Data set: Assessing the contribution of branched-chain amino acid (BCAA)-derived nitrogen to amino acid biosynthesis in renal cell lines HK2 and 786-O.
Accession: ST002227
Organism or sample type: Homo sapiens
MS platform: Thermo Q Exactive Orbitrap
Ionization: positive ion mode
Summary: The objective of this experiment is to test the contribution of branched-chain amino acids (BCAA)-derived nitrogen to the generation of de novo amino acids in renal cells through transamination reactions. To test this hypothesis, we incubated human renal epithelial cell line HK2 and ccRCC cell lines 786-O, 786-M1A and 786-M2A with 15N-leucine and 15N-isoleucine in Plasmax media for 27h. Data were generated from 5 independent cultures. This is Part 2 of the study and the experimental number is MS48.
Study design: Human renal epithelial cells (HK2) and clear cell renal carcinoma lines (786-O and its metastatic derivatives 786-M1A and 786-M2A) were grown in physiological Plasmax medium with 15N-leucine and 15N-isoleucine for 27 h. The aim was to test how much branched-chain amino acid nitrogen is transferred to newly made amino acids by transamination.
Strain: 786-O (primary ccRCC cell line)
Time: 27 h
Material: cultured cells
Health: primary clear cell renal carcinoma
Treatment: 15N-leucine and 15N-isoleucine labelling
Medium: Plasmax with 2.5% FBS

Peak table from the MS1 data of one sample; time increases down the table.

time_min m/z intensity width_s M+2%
6.11 116.103 6.9e5 5 -
6.11 239.148 1.6e5 13 -
6.13 355.204 2.1e5 31 -
6.13 506.346 1.5e5 24 -
6.15 117.102 2.3e5 26 -
6.15 89.071 1.7e5 10 -
6.15 498.279 9.5e4 14 -
6.17 444.067 6.9e5 28 35
6.17 116.090 6.7e5 11 -
6.17 116.051 4.6e5 21 -
6.17 116.048 3.1e5 19 -
6.17 116.041 1.8e5 6 -
6.21 116.096 2.8e5 10 -
6.21 220.181 2.5e5 11 -
6.23 328.161 7.2e5 25 -
6.23 562.408 2.0e5 6 -
6.23 272.024 1.2e5 20 -
6.25 116.086 7.6e5 20 -
6.25 310.150 2.3e5 15 -
6.27 442.070 7.0e5 26 -
6.27 244.093 6.8e5 45 -
6.27 117.056 2.2e5 9 -
6.27 195.044 1.2e5 26 -
6.29 328.153 6.0e5 18 -
6.29 158.100 3.9e5 21 -
6.29 154.026 2.5e5 13 -
6.31 333.055 3.4e5 18 -
6.33 158.094 5.6e5 21 -
6.33 212.084 2.6e5 6 -
6.33 90.091 2.4e5 107 -
6.33 94.065 2.2e5 13 -
6.36 253.115 7.8e5 14 -
6.36 232.130 4.7e5 15 -
6.36 232.136 2.3e5 18 -
6.36 289.255 1.4e5 23 -
6.36 257.148 9.5e4 32 -
6.38 309.146 1.0e6 26 -
6.38 98.060 2.6e5 10 -
6.38 80.049 2.1e5 16 -
6.40 117.033 1.9e5 21 -
